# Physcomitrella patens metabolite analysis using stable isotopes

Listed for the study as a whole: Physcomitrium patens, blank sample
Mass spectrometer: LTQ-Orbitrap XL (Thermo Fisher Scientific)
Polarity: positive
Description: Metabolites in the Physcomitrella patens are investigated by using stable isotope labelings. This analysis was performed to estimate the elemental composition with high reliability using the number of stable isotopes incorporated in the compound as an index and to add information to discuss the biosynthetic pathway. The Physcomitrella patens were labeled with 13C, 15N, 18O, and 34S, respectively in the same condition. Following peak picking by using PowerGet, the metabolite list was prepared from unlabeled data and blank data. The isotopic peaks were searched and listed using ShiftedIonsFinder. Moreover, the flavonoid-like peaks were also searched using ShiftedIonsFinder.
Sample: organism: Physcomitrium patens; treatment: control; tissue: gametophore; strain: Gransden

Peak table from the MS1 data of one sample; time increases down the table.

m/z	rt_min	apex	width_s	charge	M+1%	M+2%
171.149	20.09	1.2e5	15	-	-	-
340.160	20.09	5.6e4	12	1	14	-
434.166	20.09	3.2e4	12	1	17	-
346.132	20.09	1.6e4	20	-	-	-
446.129	20.13	8.4e4	12	1	16	-
429.103	20.13	4.1e4	10	-	-	-
411.092	20.13	3.3e4	10	1	18	-
386.108	20.13	2.9e4	10	-	-	-
480.162	20.13	2.8e4	10	1	22	-
300.108	20.13	2.3e4	20	-	-	-
381.998	20.13	2.3e4	12	-	-	-
378.027	20.13	2.0e4	12	-	-	-
238.201	20.13	1.8e4	25	-	-	-
391.160	20.17	7.0e4	10	1	19	-
193.143	20.17	6.0e4	28	1	6	6
408.186	20.17	4.9e4	10	1	14	-
332.872	20.17	2.8e4	13	3	51	-
210.170	20.17	2.1e4	30	-	-	-
260.258	20.17	2.1e4	12	-	-	-
280.121	20.21	1.2e5	13	1	10	-
476.307	20.21	8.0e4	10	1	18	-
400.124	20.26	1.4e5	10	1	16	-
436.342	20.26	3.5e4	85	-	-	-
491.212	20.26	2.9e4	10	-	-	-
434.129	20.26	1.9e4	10	-	-	-
508.239	20.26	1.8e4	18	-	-	-
425.108	20.30	7.9e4	13	1	21	-
443.118	20.30	7.1e4	13	1	20	-
275.160	20.30	4.4e4	13	-	-	-
407.097	20.30	2.6e4	10	-	-	-
195.065	20.30	1.6e4	10	-	-	-
281.160	20.30	1.5e4	10	-	-	-
171.149	20.34	1.3e5	22	-	-	-
147.138	20.34	1.3e5	8	-	-	-
430.134	20.34	6.9e4	10	1	15	-
326.217	20.34	6.5e4	12	-	-	-
390.140	20.34	5.1e4	10	1	16	-
348.192	20.34	4.0e4	10	-	-	-
129.127	20.34	2.8e4	12	-	-	-
822.246	20.34	2.1e4	15	-	-	-
132.004	20.34	2.0e4	243	-	-	-
657.393	20.34	1.4e4	10	-	-	-
395.097	20.38	2.2e4	12	-	-	-
473.202	20.38	1.9e4	10	-	-	-
443.170	20.43	3.6e4	22	2	44	-
113.964	20.43	2.2e4	255	-	-	-
158.961	20.46	1.1e5	19	1	3	-
436.172	20.46	8.9e4	9	1	20	-
548.227	20.46	5.3e4	14	1	21	-
885.333	20.46	2.5e4	29	1	42	-
416.228	20.46	2.4e4	12	-	-	-
742.303	20.46	1.7e4	12	-	-	-
742.103	20.46	1.6e4	9	-	-	-
742.703	20.46	1.6e4	9	-	-	-
927.627	20.46	1.5e4	14	-	-	-
561.219	20.46	1.5e4	19	-	-	-
346.132	20.50	6.1e4	14	1	18	-
350.207	20.50	3.5e4	9	1	18	-
280.121	20.50	2.7e4	12	-	-	-
287.228	20.50	2.6e4	9	-	-	-
198.149	20.50	2.6e4	9	-	-	-
474.161	20.50	2.2e4	12	-	-	-
288.231	20.50	1.8e4	9	-	-	-
742.503	20.50	1.5e4	12	-	-	-
287.240	20.50	1.5e4	9	-	-	-
403.198	20.50	1.4e4	17	2	64	-
324.708	20.50	1.4e4	9	2	50	-
191.070	20.50	1.3e4	9	-	-	-
307.175	20.54	4.9e4	9	-	-	-
479.250	20.54	1.8e4	9	-	-	-
145.122	20.54	1.6e4	9	-	-	-
274.238	20.58	1.9e4	10	-	-	-
389.144	20.62	6.2e4	12	1	15	-
294.097	20.62	4.2e4	10	1	16	-
516.201	20.62	1.7e4	22	1	22	28
371.134	20.62	1.5e4	10	-	-	-
171.149	20.66	1.3e5	46	-	-	-
158.961	20.66	1.1e5	17	1	2	-
102.091	20.66	9.2e4	54	-	-	-
492.244	20.66	6.8e4	10	1	27	-
457.207	20.66	6.4e4	10	1	26	-
506.217	20.66	3.4e4	10	1	19	-
328.233	20.66	2.6e4	17	-	-	-
439.196	20.66	2.4e4	10	-	-	-
669.277	20.66	2.2e4	12	1	37	-
305.123	20.70	8.9e4	12	1	13	-
376.223	20.70	7.0e4	15	1	19	-
520.333	20.70	6.8e4	10	1	18	-
287.113	20.70	3.8e4	12	-	-	-
522.182	20.70	3.3e4	12	-	-	-
209.543	20.70	2.3e4	10	-	-	-
332.197	20.70	2.1e4	10	-	-	-
417.072	20.70	1.7e4	12	-	-	-
272.176	20.70	1.5e4	10	-	-	-
432.150	20.70	1.4e4	10	-	-	-
332.153	20.75	1.1e5	10	1	15	4
231.050	20.75	9.2e4	15	1	8	-
289.176	20.75	4.5e4	10	-	-	-
127.039	20.75	2.8e4	17	-	-	-
411.092	20.75	1.8e4	12	-	-	-
307.175	20.79	9.7e4	10	1	13	-
357.154	20.79	9.7e4	12	1	17	-
352.233	20.79	5.2e4	12	1	16	-
339.144	20.79	3.6e4	15	1	21	-
145.122	20.79	3.3e4	12	-	-	-
377.087	20.79	3.0e4	10	-	-	-
447.095	20.79	2.9e4	12	-	-	-
324.202	20.79	2.3e4	10	-	-	-
467.027	20.79	2.3e4	10	-	-	-
435.090	20.79	1.8e4	10	-	-	-
446.087	20.79	1.8e4	12	-	-	-
415.157	20.79	1.7e4	12	-	-	-
438.233	20.79	1.6e4	15	-	-	-
338.217	20.79	1.6e4	10	-	-	-
262.128	20.79	1.5e4	10	-	-	-
621.255	20.83	2.1e4	12	1	28	-
352.160	20.87	6.3e4	12	-	-	-
561.218	20.87	2.2e4	15	2	62	-
1121.430	20.87	1.4e4	12	1	61	-
110.020	20.91	8.6e4	96	-	-	-
420.150	20.91	3.5e4	10	-	-	-
145.050	20.91	2.2e4	12	-	-	-
385.113	20.91	2.1e4	10	-	-	-
504.201	20.91	1.7e4	17	-	-	-
438.048	20.91	1.6e4	12	-	-	-
461.195	20.95	7.3e4	17	1	17	-
429.176	20.99	6.9e4	12	1	16	-
424.668	20.99	3.1e4	12	2	33	-
466.182	20.99	1.7e4	12	-	-	-
459.223	21.04	2.0e4	12	-	-	-
443.119	21.07	7.3e4	8	1	21	-
409.164	21.07	7.2e4	11	1	15	-
386.647	21.07	5.6e4	10	2	28	-
536.343	21.07	4.6e4	10	1	41	-
393.141	21.07	2.6e4	8	-	-	-
177.055	21.07	2.5e4	8	-	-	-
407.097	21.07	2.5e4	8	-	-	-
195.065	21.07	2.1e4	8	-	-	-
660.271	21.07	1.8e4	9	-	-	-
643.244	21.07	1.8e4	8	-	-	-
722.244	21.07	1.7e4	10	-	-	-
522.182	21.07	1.6e4	10	-	-	-
311.097	21.10	7.4e4	8	1	11	-
287.255	21.10	6.3e4	12	-	-	-
293.087	21.10	6.0e4	10	1	13	-
287.207	21.10	4.9e4	10	1	18	-
287.172	21.10	4.1e4	10	-	-	-
275.076	21.10	3.3e4	8	-	-	-
287.165	21.10	3.2e4	10	-	-	-
287.290	21.10	3.2e4	8	-	-	-
287.286	21.10	3.1e4	12	-	-	-
287.294	21.10	2.8e4	10	-	-	-
287.283	21.10	2.8e4	12	-	-	-
287.127	21.10	2.5e4	12	-	-	-
132.102	21.10	2.0e4	12	-	-	-
287.319	21.10	2.0e4	10	-	-	-
400.591	21.10	1.7e4	8	-	-	-
158.961	21.13	1.3e5	27	-	-	-
200.165	21.13	4.0e4	8	-	-	-
651.266	21.13	1.8e4	22	-	-	-
188.633	21.13	1.5e4	17	-	-	-
188.625	21.13	1.5e4	17	-	-	-
636.454	21.13	1.4e4	10	-	-	-
188.621	21.13	1.4e4	14	-	-	-
286.669	21.13	1.4e4	10	-	-	-
287.249	21.17	1.2e5	17	1	21	-
287.203	21.17	5.9e4	12	1	16	-
564.359	21.17	5.1e4	10	1	26	-
287.194	21.17	5.0e4	8	-	-	-
287.277	21.17	4.0e4	12	2	29	-
287.305	21.17	2.4e4	10	-	-	-
287.299	21.17	2.3e4	12	2	20	-
287.345	21.17	1.8e4	12	-	-	-
287.136	21.17	1.6e4	12	-	-	-
392.218	21.17	1.5e4	10	-	-	-
287.020	21.17	1.4e4	10	3	86	-
111.117	21.20	1.1e5	10	-	-	-
129.127	21.20	1.1e5	10	-	-	-
287.268	21.20	2.9e4	14	-	-	-
287.181	21.20	2.5e4	14	-	-	-
287.196	21.20	2.5e4	14	3	38	-
483.180	21.20	2.4e4	11	2	42	-
339.174	21.20	2.3e4	9	-	-	-
399.166	21.20	2.3e4	13	2	42	-
147.138	21.20	1.8e4	8	-	-	-
876.156	21.20	1.7e4	10	1	58	-
797.324	21.24	9.0e4	22	1	41	11
621.255	21.24	3.2e4	11	1	26	-
182.985	21.31	1.2e5	54	1	5	6
468.161	21.31	1.0e5	9	1	20	-
426.197	21.31	6.6e4	27	-	-	-
141.959	21.31	4.5e4	14	-	-	-
167.013	21.31	3.4e4	16	-	-	-
506.260	21.31	2.3e4	12	-	-	-
409.170	21.31	1.7e4	9	-	-	-
344.254	21.31	1.5e4	12	-	-	-
476.166	21.40	4.6e4	12	-	-	-
357.215	21.40	4.4e4	9	2	40	-
436.342	21.40	3.7e4	18	1	31	-
171.149	21.44	1.3e5	18	-	-	-
102.091	21.44	9.4e4	45	-	-	-
362.207	21.44	6.4e4	11	1	12	-
317.123	21.44	5.3e4	9	1	13	-
713.422	21.44	4.6e4	9	1	36	-
536.343	21.44	4.2e4	9	1	32	-
1052.610	21.44	2.9e4	7	-	-	-
193.122	21.44	2.2e4	11	-	-	-
332.197	21.44	2.1e4	9	-	-	-
357.116	21.44	2.0e4	9	-	-	-
389.053	21.44	1.9e4	9	-	-	-
380.191	21.44	1.9e4	9	-	-	-
335.134	21.44	1.8e4	9	-	-	-
554.176	21.44	1.7e4	85	1	28	-
299.113	21.44	1.7e4	9	-	-	-
694.255	21.47	8.8e4	11	1	31	8
189.127	21.47	4.9e4	9	-	-	-
249.061	21.47	3.4e4	23	1	12	-
455.191	21.47	2.8e4	11	1	20	-
428.249	21.47	2.4e4	10	1	24	-
210.149	21.47	2.2e4	9	-	-	-
346.200	21.47	1.9e4	13	-	-	-
438.048	21.51	1.4e5	13	1	16	-
400.218	21.51	9.1e4	11	1	14	-
497.114	21.51	7.4e4	10	1	14	-
219.528	21.51	7.2e4	10	-	-	-
211.542	21.51	6.4e4	13	2	16	-
378.202	21.51	5.4e4	13	1	20	-
252.087	21.51	5.2e4	11	1	11	-
394.197	21.51	4.7e4	10	1	21	-
479.103	21.51	4.6e4	10	-	-	-
397.022	21.51	4.3e4	13	1	14	-
832.323	21.51	4.2e4	8	1	40	-
396.014	21.51	3.4e4	13	-	-	-
362.076	21.51	2.6e4	8	-	-	-
709.156	21.51	2.2e4	8	-	-	-
360.149	21.51	2.1e4	23	-	-	-
461.093	21.51	1.9e4	8	-	-	-
189.039	21.51	1.9e4	10	-	-	-
127.039	21.51	1.8e4	20	-	-	-
203.070	21.51	1.8e4	13	-	-	-
442.019	21.51	1.8e4	10	-	-	-
1080.204	21.51	1.7e4	8	-	-	-
405.173	21.51	1.6e4	8	-	-	-
360.115	21.51	1.6e4	13	-	-	-
199.014	21.51	1.6e4	10	-	-	-
443.185	21.51	1.5e4	11	-	-	-
723.144	21.51	1.5e4	10	-	-	-
591.156	21.54	1.2e5	10	1	24	-
388.160	21.54	1.0e5	13	1	16	-
289.071	21.54	1.0e5	13	1	20	-
220.082	21.54	7.3e4	10	-	-	-
346.220	21.54	6.2e4	10	-	-	-
739.117	21.54	6.2e4	10	1	35	-
346.203	21.54	5.8e4	8	-	-	-
437.040	21.54	5.4e4	13	-	-	-
307.081	21.54	5.1e4	13	-	-	-
365.084	21.54	5.1e4	13	1	14	-
367.060	21.54	4.8e4	13	1	16	-
608.385	21.54	4.6e4	11	1	27	-
738.109	21.54	4.5e4	10	-	-	-
1044.320	21.54	4.3e4	8	1	46	-
231.050	21.54	3.9e4	20	1	10	-
346.224	21.54	3.9e4	10	-	-	-
685.197	21.54	3.6e4	8	-	-	-
370.062	21.54	3.2e4	8	-	-	-
707.179	21.54	3.0e4	13	1	34	-
573.145	21.54	2.9e4	8	-	-	-
413.066	21.54	2.6e4	13	-	-	-
478.067	21.54	2.5e4	13	-	-	-
1081.211	21.54	2.5e4	8	1	51	-
346.187	21.54	2.4e4	8	-	-	-
381.058	21.54	2.2e4	13	-	-	-
346.237	21.54	2.0e4	10	-	-	-
342.999	21.54	2.0e4	13	-	-	-
203.553	21.54	1.9e4	13	-	-	-
321.202	21.54	1.8e4	8	-	-	-
185.060	21.54	1.7e4	13	-	-	-
346.240	21.54	1.6e4	8	-	-	-
644.067	21.54	1.5e4	10	-	-	-
387.067	21.54	1.5e4	13	-	-	-
492.244	21.58	1.5e4	11	-	-	-
374.145	21.58	1.5e4	13	-	-	-
862.344	21.61	4.2e4	12	1	53	-
738.280	21.61	3.2e4	12	1	45	-
288.144	21.61	1.9e4	12	-	-	-
959.377	21.61	1.7e4	14	1	41	-
290.196	21.61	1.5e4	12	-	-	-
543.280	21.65	1.7e4	10	-	-	-
416.373	21.65	1.4e4	62	-	-	-
158.003	21.69	1.3e5	26	-	-	-
210.149	21.74	2.7e4	10	-	-	-
368.155	21.74	1.6e4	10	-	-	-
797.324	21.78	4.2e4	13	1	34	-
386.647	21.78	1.9e4	20	2	27	-
404.218	21.78	1.8e4	10	-	-	-
219.170	21.78	1.7e4	13	-	-	-
233.186	21.82	1.1e5	13	-	-	-
364.223	21.87	8.6e4	13	1	18	-
418.244	21.87	2.8e4	10	1	22	-
590.303	21.87	1.7e4	10	-	-	-
492.244	21.87	1.5e4	15	-	-	-
378.649	21.91	3.3e4	28	2	32	-
457.207	21.91	2.1e4	10	1	18	-
652.411	21.91	1.7e4	10	-	-	-
621.256	21.95	9.8e4	13	1	31	-
276.144	21.95	8.7e4	10	1	13	-
213.168	21.95	3.4e4	10	-	-	-
409.170	21.95	2.1e4	15	1	17	-
646.202	21.95	1.5e4	10	-	-	-
220.082	21.95	1.4e4	10	-	-	-
426.197	21.99	1.0e5	13	1	18	-
391.160	21.99	9.0e4	10	1	20	-
232.980	21.99	7.9e4	35	1	5	-
505.276	21.99	1.7e4	13	-	-	-
813.160	21.99	1.4e4	8	-	-	-
302.269	22.03	2.8e4	18	-	-	-
428.213	22.03	2.0e4	10	-	-	-
649.250	22.03	2.0e4	13	-	-	-
684.307	22.03	1.6e4	10	-	-	-
651.266	22.08	6.1e4	23	1	32	-
379.188	22.08	6.0e4	13	1	8	-
147.138	22.08	5.6e4	13	-	-	-
372.649	22.08	3.9e4	13	2	71	-
1147.441	22.08	2.6e4	10	-	-	-
406.316	22.08	2.1e4	15	-	-	-
460.172	22.08	2.1e4	10	-	-	-
1147.940	22.08	1.5e4	10	-	-	-
539.249	22.08	1.5e4	13	-	-	-
744.291	22.08	1.5e4	13	1	37	-
262.129	22.12	8.5e4	10	1	8	-
797.324	22.12	7.6e4	15	1	38	11
206.066	22.12	5.7e4	10	-	-	-
399.166	22.12	2.8e4	13	2	39	-
288.290	22.16	7.9e4	12	1	14	-
445.171	22.20	5.2e4	10	1	17	-
395.181	22.20	1.7e4	23	1	25	-
367.160	22.20	1.6e4	10	-	-	-
249.061	22.20	1.5e4	20	-	-	-
462.197	22.20	1.4e4	12	-	-	-
449.111	22.24	1.4e5	10	1	15	5
231.050	22.24	1.1e5	10	1	7	-
448.103	22.24	9.0e4	10	-	-	-
417.173	22.24	7.8e4	10	1	14	-
440.249	22.24	7.1e4	10	1	20	-
217.073	22.24	4.4e4	10	2	17	-
341.160	22.24	3.7e4	10	-	-	-
400.591	22.24	3.2e4	12	2	49	-
426.233	22.24	2.8e4	10	-	-	-
419.149	22.24	2.4e4	10	-	-	-
315.180	22.24	2.1e4	10	-	-	-
418.244	22.24	1.8e4	12	-	-	-
433.147	22.24	1.7e4	10	-	-	-
465.155	22.24	1.6e4	12	-	-	-
374.145	22.24	1.6e4	10	-	-	-
843.294	22.24	1.6e4	10	-	-	-
811.357	22.24	1.5e4	10	-	-	-
129.127	22.24	1.5e4	25	-	-	-
842.286	22.24	1.5e4	10	-	-	-
653.282	22.24	1.5e4	18	1	34	-
225.059	22.24	1.3e4	12	-	-	-
273.029	22.28	1.4e4	15	-	-	-
216.967	22.28	1.4e4	10	-	-	-
1143.442	22.32	1.8e4	8	2	87	-
1143.191	22.32	1.5e4	8	2	93	-
635.271	22.37	3.4e4	15	1	32	-
366.176	22.41	3.6e4	10	-	-	-
385.657	22.41	1.9e4	13	2	51	-
489.197	22.41	1.6e4	13	-	-	-
110.020	22.45	7.9e4	38	-	-	-
410.202	22.45	2.8e4	10	-	-	-
438.197	22.45	2.8e4	28	-	-	-
403.160	22.45	2.3e4	13	1	14	-
722.303	22.45	2.0e4	24	1	38	-
199.029	22.50	4.3e4	606	1	5	-
181.122	22.54	8.7e4	12	1	11	-
445.170	22.54	5.0e4	12	-	-	-
475.217	22.54	3.8e4	10	1	25	-
360.218	22.62	6.0e4	11	1	31	-
290.166	22.62	1.9e4	8	-	-	-
539.249	22.62	1.6e4	9	-	-	-
290.152	22.62	1.6e4	8	1	34	-
234.097	22.65	1.3e5	11	1	8	-
349.150	22.65	7.5e4	11	1	15	-
360.241	22.65	6.0e4	11	1	29	-
360.250	22.65	2.9e4	13	1	20	-
404.155	22.65	2.8e4	8	-	-	-
360.202	22.65	2.3e4	17	-	-	-
360.255	22.65	1.9e4	10	-	-	-
408.213	22.69	7.3e4	13	1	16	-
719.449	22.69	3.3e4	8	-	-	-
876.155	22.69	2.0e4	11	1	34	-
286.274	22.69	1.8e4	10	-	-	-
331.139	22.69	1.8e4	11	-	-	-
438.581	22.69	1.4e4	13	2	44	-
392.218	22.72	9.1e4	10	1	20	-
360.245	22.72	4.2e4	10	1	14	-
360.211	22.72	2.6e4	15	1	27	-
360.187	22.72	1.5e4	10	-	-	-
411.206	22.76	7.8e4	11	-	-	-
288.290	22.76	4.5e4	13	-	-	-
